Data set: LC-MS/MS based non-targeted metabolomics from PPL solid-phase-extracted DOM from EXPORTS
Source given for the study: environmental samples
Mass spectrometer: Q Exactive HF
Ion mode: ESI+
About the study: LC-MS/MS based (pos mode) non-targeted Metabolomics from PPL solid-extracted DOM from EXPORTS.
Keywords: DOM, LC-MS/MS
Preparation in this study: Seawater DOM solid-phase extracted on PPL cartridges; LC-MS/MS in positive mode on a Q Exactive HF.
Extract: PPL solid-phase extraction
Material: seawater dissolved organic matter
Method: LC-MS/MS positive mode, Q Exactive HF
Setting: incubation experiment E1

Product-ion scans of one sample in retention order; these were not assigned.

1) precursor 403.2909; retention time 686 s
57.0707|5 74.0971|100 80.9484|4 183.1628|9 185.1592|4 218.1064|5 218.1301|12 235.0524|10 291.1138|6 347.1758|4

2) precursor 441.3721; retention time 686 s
57.0707|6 74.0970|100

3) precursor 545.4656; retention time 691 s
74.0969|5 114.0722|3 217.0728|20 300.8588|3 303.3304|6 466.3015|3 513.4373|9 545.4713|100

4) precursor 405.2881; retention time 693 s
74.0970|100 129.9880|7 131.9002|6 185.1597|11 239.9853|6 303.3321|8 388.7625|6

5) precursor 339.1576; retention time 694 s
142.9387|100 145.9346|3 154.0556|3 303.3241|11 339.1568|50

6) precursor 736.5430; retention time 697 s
57.0706|13 74.0970|100 357.1477|5 383.1401|5 439.2022|7 495.2675|11 551.3282|6 607.3863|3

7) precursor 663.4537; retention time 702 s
55.0282|4 57.0706|23 217.0616|8 251.0463|4 327.0780|38 383.1406|44 439.2030|61 495.2659|100 551.3288|39 607.3922|11 663.4595|6

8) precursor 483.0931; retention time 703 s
62.9823|4 80.9486|16 90.9770|3 357.1470|100 357.1980|4 398.1732|6 437.3581|4 442.2999|9

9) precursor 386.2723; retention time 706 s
57.0705|12 74.0970|100 303.0785|3

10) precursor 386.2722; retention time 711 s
57.0705|17 74.0971|100 307.0518|3

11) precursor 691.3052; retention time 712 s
64.9782|3 74.0970|22 216.8193|12 216.8457|7 303.3192|6 318.2501|3 357.1469|100 691.3029|11

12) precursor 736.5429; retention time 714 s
57.0706|10 74.0970|100 303.3159|5 303.3515|3 327.0777|3 357.1468|12 383.1404|3 439.2002|5 495.2655|10 551.3273|5 607.3931|3

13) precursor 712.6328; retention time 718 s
64.9782|3 74.0970|5 129.9881|3 143.9230|3 303.3220|6 431.3609|30 457.3773|29 712.6331|100

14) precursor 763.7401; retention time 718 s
69.0704|3 74.0970|5 109.1014|4 154.1227|100 171.1492|98 409.3788|11 435.3958|9

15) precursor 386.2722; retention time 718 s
57.0706|20 74.0970|100

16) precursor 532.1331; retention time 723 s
62.9823|5 74.0971|16 129.9878|6 236.0150|4 303.3170|8 357.1466|100

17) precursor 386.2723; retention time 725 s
57.0706|16 74.0970|100 303.3212|3

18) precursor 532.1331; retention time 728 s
52.0327|3 52.8938|3 60.9184|3 62.9824|4 74.0971|10 79.0188|3 90.0038|3 129.9875|6 184.0645|3 221.2530|5 221.2745|8 357.1467|100 398.1742|5

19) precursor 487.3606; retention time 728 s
74.0969|18 196.9993|5 202.7859|4 303.3389|7 343.8312|5 487.3615|100

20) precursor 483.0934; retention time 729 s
80.9483|20 90.9770|4 303.3415|4 357.1472|100 357.1984|4 398.1726|4

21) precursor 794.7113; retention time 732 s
74.0971|12 156.8041|3 216.8138|15 242.2479|3 303.3064|4 303.3413|6 335.1651|17 336.1690|11 357.1489|5 421.8221|3 429.7235|2 456.9034|3 513.4386|52 614.1467|3 729.4584|3 794.7105|100

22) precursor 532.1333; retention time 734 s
62.9823|5 74.0971|11 129.9885|4 179.0566|3 214.0584|4 303.3140|3 357.1471|100 357.1978|4 398.1784|6

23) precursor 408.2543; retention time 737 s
57.0706|9 74.0971|100 96.0784|6 193.1429|6 215.9147|7 335.1638|25

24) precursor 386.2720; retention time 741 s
51.9655|4 57.0705|12 74.0970|100 105.9950|3

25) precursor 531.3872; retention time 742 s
59.0417|4 74.0971|6 80.9485|7 219.0818|17 303.3338|7 317.2242|5 357.1477|19 481.4728|4 531.3881|100

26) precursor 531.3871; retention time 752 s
62.8879|5 74.0972|5 90.9769|5 105.0007|10 138.1417|5 357.1467|14 386.8598|5 531.3875|100

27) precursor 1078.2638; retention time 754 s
216.8827|36 303.3216|14 533.2304|6 559.4805|6 1078.2664|100

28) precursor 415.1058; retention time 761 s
80.9485|27 82.9451|8 133.9040|4 207.0997|4 303.3414|6 357.1468|100

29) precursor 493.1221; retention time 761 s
74.0970|5 90.9769|3 216.8126|13 303.3263|5 357.1473|100 357.1989|4 398.1701|6 413.3237|16

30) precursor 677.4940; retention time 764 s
74.0970|100 90.9773|6 357.1478|12
